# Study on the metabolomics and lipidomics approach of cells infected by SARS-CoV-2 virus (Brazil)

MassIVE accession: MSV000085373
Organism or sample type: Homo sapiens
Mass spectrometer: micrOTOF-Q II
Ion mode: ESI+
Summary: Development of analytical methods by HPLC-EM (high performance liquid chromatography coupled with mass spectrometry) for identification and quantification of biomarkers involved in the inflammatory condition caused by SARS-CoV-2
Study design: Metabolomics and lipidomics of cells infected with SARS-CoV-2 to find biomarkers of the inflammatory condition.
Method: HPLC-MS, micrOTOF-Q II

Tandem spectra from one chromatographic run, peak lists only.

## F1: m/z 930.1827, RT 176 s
293.090  100%
294.096  86%
806.118  50%
113.103  34%
347.036  34%
640.079  32%
638.098  25%
160.057  24%
132.069  17%
350.212  13%
489.448  12%
639.113  10%
291.771  9%
349.786  9%
349.011  9%
798.907  9%
634.378  8%
641.113  7%
88.043  5%

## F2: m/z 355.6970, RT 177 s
110.067  100%
111.067  29%
93.043  24%
355.697  18%
114.939  12%
264.993  10%
114.048  10%
344.132  9%
271.159  8%
337.010  8%
342.195  6%
95.060  6%
351.825  5%

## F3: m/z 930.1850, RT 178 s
640.095  100%
293.107  83%
641.117  35%
574.255  28%
113.106  28%
639.104  26%
208.985  24%
737.020  23%
348.007  22%
680.115  22%
638.161  20%
349.013  19%
378.458  19%
646.741  16%
642.505  12%
295.081  10%
300.296  8%
615.028  8%
294.186  7%
295.909  5%

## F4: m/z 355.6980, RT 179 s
110.071  100%
99.092  34%
98.121  33%
247.219  33%
347.269  28%
96.048  26%
132.089  26%
326.119  21%
332.162  20%
260.053  18%
342.252  17%
328.150  17%
164.126  12%
271.214  12%
269.777  10%
341.218  10%
298.225  9%
127.017  6%

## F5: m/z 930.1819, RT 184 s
640.114  100%
639.094  82%
295.099  68%
293.090  67%
294.108  46%
641.101  40%
156.848  29%
554.753  23%
160.072  22%
643.126  20%
638.285  15%
638.140  15%
168.928  14%
825.917  13%
311.718  12%
232.202  9%
871.033  8%
296.023  6%
316.918  6%
639.435  5%

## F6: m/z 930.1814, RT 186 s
293.097  100%
294.100  64%
639.139  36%
295.110  28%
640.092  26%
638.110  23%
350.024  21%
641.094  15%
305.123  11%
331.160  9%
640.474  4%

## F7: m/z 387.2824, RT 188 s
109.061  100%
291.074  40%
113.102  36%
105.062  36%
345.958  35%
385.309  32%
302.006  31%
305.003  31%
289.216  30%
114.046  25%
271.202  24%
97.072  16%
345.843  6%

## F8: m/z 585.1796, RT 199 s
293.096  100%
132.066  22%
294.104  14%
114.054  11%
301.980  5%
292.831  4%

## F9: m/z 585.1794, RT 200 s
293.096  100%
132.067  17%
294.094  11%

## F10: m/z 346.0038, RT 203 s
302.021  100%
112.098  72%
258.032  34%
97.070  21%
111.091  17%
99.090  16%
128.981  9%
101.955  8%
303.021  7%
116.004  6%
144.996  6%
303.141  6%
112.972  6%
113.098  6%
114.955  5%
213.034  5%
69.017  5%
116.976  5%
117.925  5%
259.055  5%
117.048  5%
130.990  5%

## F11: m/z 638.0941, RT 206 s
293.098  100%
132.063  17%
347.022  13%
294.101  11%
295.112  7%
346.016  4%

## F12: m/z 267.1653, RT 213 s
267.165  100%
91.040  36%
107.034  36%
133.062  35%
115.070  33%
130.064  31%
117.065  28%
105.071  24%
228.751  19%
